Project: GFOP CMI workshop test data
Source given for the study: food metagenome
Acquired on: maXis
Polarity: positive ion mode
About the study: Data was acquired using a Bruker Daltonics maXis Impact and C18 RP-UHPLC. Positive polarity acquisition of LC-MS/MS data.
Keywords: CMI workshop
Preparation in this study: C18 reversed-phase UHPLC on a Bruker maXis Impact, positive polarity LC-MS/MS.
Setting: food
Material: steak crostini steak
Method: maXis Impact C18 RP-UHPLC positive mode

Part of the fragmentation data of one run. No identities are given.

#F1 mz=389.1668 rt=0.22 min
≤ 15 %: [198.079 210.087 335.134]
> 15 %: [110.071 138.054 150.053 156.076 180.067 271.078 305.125]

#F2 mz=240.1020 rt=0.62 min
≤ 15 %: [103.054 121.085 125.071 157.065 161.127 196.114 212.073 212.112]
> 15 %: [120.082 240.101]

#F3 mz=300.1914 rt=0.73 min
≤ 15 %: [70.067 84.080 120.083 129.103 132.083 156.074 188.111 234.113 280.123]
> 15 %: [187.108]

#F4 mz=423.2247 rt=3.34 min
≤ 15 %: [110.071 129.101 137.077 147.043 184.073 197.129 243.134]
> 15 %: [136.076 181.096 242.147]

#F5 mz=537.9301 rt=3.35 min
≤ 15 %: [102.055 110.072 129.102 137.077 155.082 217.078 447.268]
> 15 %: [136.076 245.077 279.098]

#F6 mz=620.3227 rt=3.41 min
≤ 15 %: [141.102 413.977 415.972]
> 15 %: [169.097 393.970 455.988 475.994 477.990 540.006 558.016]

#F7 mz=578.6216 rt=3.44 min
> 15 %: [70.067 110.071 126.055 141.102 156.077 169.097 195.111 298.139 395.191 495.219]

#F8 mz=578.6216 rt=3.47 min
> 15 %: [70.066 98.060 110.071 126.055 141.102 156.076 169.097 195.112 298.141 395.192]

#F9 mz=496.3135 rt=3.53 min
≤ 15 %: [129.102 169.134 188.112 197.129 212.149 310.213 496.318]
> 15 %: [183.150 187.107 211.144]

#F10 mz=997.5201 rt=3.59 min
≤ 15 %: [437.240 524.270 571.295 657.325 865.465 866.473]
> 15 %: [569.294 570.294 656.325 997.520]

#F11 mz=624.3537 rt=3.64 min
≤ 15 %: [157.097 185.091 197.128 301.150 475.993 477.988 540.006 558.017]
> 15 %: [622.029]

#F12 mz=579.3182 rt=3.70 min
≤ 15 %: [129.102 136.074 223.155 251.151 314.075]
> 15 %: [313.071 397.093 415.104 433.113 434.112]

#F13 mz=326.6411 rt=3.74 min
≤ 15 %: [84.045 156.076 164.081 166.083 180.084 222.093]
> 15 %: [110.071 138.051 161.054 189.084]

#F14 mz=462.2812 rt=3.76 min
≤ 15 %: [197.126 235.117]
> 15 %: [129.101 139.112 144.012 162.022 169.134 179.047 233.058 308.091]

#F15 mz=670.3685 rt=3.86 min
≤ 15 %: [169.099 169.133 201.084 216.098 226.120 530.288 632.377]
> 15 %: [129.101 622.030 623.035]

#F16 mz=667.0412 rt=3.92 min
≤ 15 %: [86.096 129.103 133.058 227.101 230.136 246.143 340.188 472.237 623.030]
> 15 %: [622.027]

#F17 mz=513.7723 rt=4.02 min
> 15 %: [136.074 155.080 156.077 183.149 217.133 235.143 337.221 365.215 366.213 423.232]

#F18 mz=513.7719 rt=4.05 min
> 15 %: [110.071 136.074 155.080 156.076 217.133 235.142 337.222 365.219 366.214 423.233]

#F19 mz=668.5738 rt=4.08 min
≤ 15 %: [136.077 187.108 233.125 261.122 331.131 539.993]
> 15 %: [120.080 129.101 622.027 623.028]

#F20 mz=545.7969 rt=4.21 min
≤ 15 %: [199.107 204.133 245.127 272.063 326.170 351.200 460.744]
> 15 %: [217.132 227.101 271.058]

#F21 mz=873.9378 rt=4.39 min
> 15 %: [120.080 175.106 276.132 472.275 638.304 721.343 721.846 777.885 836.924 873.934]

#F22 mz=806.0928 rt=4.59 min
> 15 %: [169.134 227.100 340.184 381.140 398.165 430.203 511.245 624.332 741.869 742.372]

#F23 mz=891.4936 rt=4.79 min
> 15 %: [136.075 169.133 181.096 275.100 292.127 342.237 421.170 681.414 681.917 891.496]

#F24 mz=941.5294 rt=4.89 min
> 15 %: [136.075 181.096 211.143 231.170 292.127 421.170 422.173 441.304 730.374 941.531]

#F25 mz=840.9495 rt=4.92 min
> 15 %: [199.106 227.101 296.193 326.172 475.218 525.304 583.318 584.325 624.363 625.371]

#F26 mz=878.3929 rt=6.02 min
≤ 15 %: [310.129 326.134 327.138 456.688 593.258]
> 15 %: [308.124 309.127]

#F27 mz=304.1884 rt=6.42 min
≤ 15 %: [102.091 106.083 137.059]
> 15 %: [135.043 284.298 302.303]

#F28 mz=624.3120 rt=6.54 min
≤ 15 %: [112.075 313.161 475.992 477.987 540.003 558.015]
> 15 %: [227.069 312.158 622.025]

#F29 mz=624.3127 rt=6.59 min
≤ 15 %: [112.075 227.069 228.072 313.162 475.992 477.988 540.003 558.015]
> 15 %: [312.157 622.026]

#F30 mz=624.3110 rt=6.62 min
≤ 15 %: [112.075 227.068 313.161 477.986 540.002 558.013]
> 15 %: [312.158 622.025]

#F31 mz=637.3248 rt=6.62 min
≤ 15 %: [188.089 313.161 361.268]
> 15 %: [112.075 165.112 227.068 312.157 326.172 327.176 337.271]

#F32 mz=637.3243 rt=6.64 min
> 15 %: [152.069 188.090 220.036 227.068 312.161 326.173 337.272 361.271 362.277 556.303]

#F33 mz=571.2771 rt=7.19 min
> 15 %: [112.075 184.072 192.101 201.053 310.142 338.137 373.105 458.194 486.188 487.191]

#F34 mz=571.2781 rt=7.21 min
> 15 %: [112.075 184.072 192.101 201.053 310.143 338.136 373.104 458.194 486.189 487.192]

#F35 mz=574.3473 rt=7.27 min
≤ 15 %: [104.107 124.997 185.073 554.363 555.370]
> 15 %: [184.072 572.370]

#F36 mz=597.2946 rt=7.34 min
> 15 %: [112.075 169.063 184.073 201.055 227.069 260.127 286.142 312.158 512.203 595.273]

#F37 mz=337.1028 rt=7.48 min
≤ 15 %: [147.118 228.084 284.145]
> 15 %: [227.081 283.144]

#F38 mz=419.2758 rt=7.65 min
≤ 15 %: [131.001 149.012]
> 15 %: [419.275]

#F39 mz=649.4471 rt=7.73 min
> 15 %: [184.072 649.447]

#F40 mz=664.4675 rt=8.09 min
≤ 15 %: [184.073 623.022]
> 15 %: [622.028 664.467]

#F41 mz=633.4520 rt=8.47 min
≤ 15 %: [184.072]
> 15 %: [633.453]

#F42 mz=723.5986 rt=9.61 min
≤ 15 %: [279.268 361.271 561.528 583.504]
> 15 %: [164.007 184.073 339.288 681.483 682.482 723.598]

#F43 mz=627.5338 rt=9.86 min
≤ 15 %: [95.084 203.180 395.316]
> 15 %: [341.304 624.031 625.037 627.541]

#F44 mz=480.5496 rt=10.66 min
≤ 15 %: [480.483]
> 15 %: [480.550]

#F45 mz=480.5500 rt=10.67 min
≤ 15 %: [478.490]
> 15 %: [480.550]

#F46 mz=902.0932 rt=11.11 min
≤ 15 %: [87.044 184.071 200.118 417.249 475.287 649.416 765.500 823.531 899.617]
> 15 %: [902.098]

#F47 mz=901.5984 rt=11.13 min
≤ 15 %: [87.047 184.073 200.121 591.372 649.412 765.502 823.534 899.118 899.626]
> 15 %: [901.594]

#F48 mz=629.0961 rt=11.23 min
≤ 15 %: [342.222]
> 15 %: [629.092]

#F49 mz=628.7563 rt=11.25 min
≤ 15 %: [389.255 409.262 447.287]
> 15 %: [628.756]

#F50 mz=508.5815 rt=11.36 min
≤ 15 %: [506.544 506.572]
> 15 %: [508.580]

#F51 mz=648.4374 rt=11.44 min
≤ 15 %: [115.963 252.269 337.109 409.266 467.308 632.638]
> 15 %: [264.268 265.273 282.280 648.438]

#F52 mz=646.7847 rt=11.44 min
≤ 15 %: [337.107 438.298 632.635]
> 15 %: [264.267 265.269 282.279]

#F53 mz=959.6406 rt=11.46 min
≤ 15 %: [87.045 261.169 533.326 591.369 649.398 650.424 707.460 823.541 957.144]
> 15 %: [959.636]

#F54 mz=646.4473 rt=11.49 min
≤ 15 %: [135.004 265.271 282.282 337.102 409.260 533.326 632.091 632.635]
> 15 %: [252.267 264.267]

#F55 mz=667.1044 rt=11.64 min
≤ 15 %: [135.004 283.263 312.298 423.261 452.791 475.291]
> 15 %: [667.106]

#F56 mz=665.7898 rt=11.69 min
> 15 %: [200.120 438.288 475.292 481.804 510.568 563.376 649.424 651.439 651.768]

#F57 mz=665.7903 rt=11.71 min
> 15 %: [135.002 283.264 380.245 394.248 417.241 438.290 481.310 510.325 649.424 652.096]

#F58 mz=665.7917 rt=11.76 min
> 15 %: [87.044 409.770]

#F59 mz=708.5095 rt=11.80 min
≤ 15 %: [496.265 609.397 665.461]
> 15 %: [495.264 551.329 552.333 607.390 608.390 663.454 664.454]

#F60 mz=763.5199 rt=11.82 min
≤ 15 %: [124.999 185.075 760.583 761.587]
> 15 %: [101.071 184.073]

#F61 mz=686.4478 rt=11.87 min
≤ 15 %: [423.266 452.286 475.283 481.310 484.457 568.362 671.456 671.773]
> 15 %: [686.448]

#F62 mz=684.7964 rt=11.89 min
> 15 %: [87.044 423.265 452.279 475.289 533.324 568.370 591.356 649.418 670.784 671.106]

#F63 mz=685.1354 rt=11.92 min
> 15 %: [87.044 394.734 475.284 481.301 510.326 568.870 649.409 671.114 671.455 671.790]

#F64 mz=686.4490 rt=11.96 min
≤ 15 %: [157.122 380.247 423.262 438.290 475.286 591.361 649.409 671.117 671.452]
> 15 %: [686.446]

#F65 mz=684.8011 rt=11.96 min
> 15 %: [117.090 389.251 452.291 481.298 533.333 559.517 591.374 649.415 670.781]

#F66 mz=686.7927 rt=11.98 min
≤ 15 %: [438.287 467.303 475.289 591.362]
> 15 %: [686.795]

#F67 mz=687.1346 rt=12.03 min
≤ 15 %: [176.067 423.261 496.322 563.375 671.103 671.448]
> 15 %: [685.435 687.134]

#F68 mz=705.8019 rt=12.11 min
≤ 15 %: [423.260 452.281 690.137]
> 15 %: [705.800]

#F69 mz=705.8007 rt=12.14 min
≤ 15 %: [394.244 452.796 475.292 510.323 539.344 649.413 690.126 690.459]
> 15 %: [705.798]

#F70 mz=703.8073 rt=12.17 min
> 15 %: [200.116 417.242 423.270 475.289 481.308 533.324 591.374 649.424 690.125 690.794]

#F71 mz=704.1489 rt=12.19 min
> 15 %: [423.264 452.289 533.331 539.344 591.369 690.142]

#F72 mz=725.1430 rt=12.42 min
≤ 15 %: [423.264 475.292 568.411 685.435 707.450 709.479 709.815 710.142]
> 15 %: [725.142]

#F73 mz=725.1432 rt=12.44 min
≤ 15 %: [452.283 685.428 686.447]
> 15 %: [725.146]

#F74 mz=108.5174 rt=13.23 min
> 15 %: [57.938 88.005 90.948 92.948 97.011 98.010 99.948 101.948 106.014]
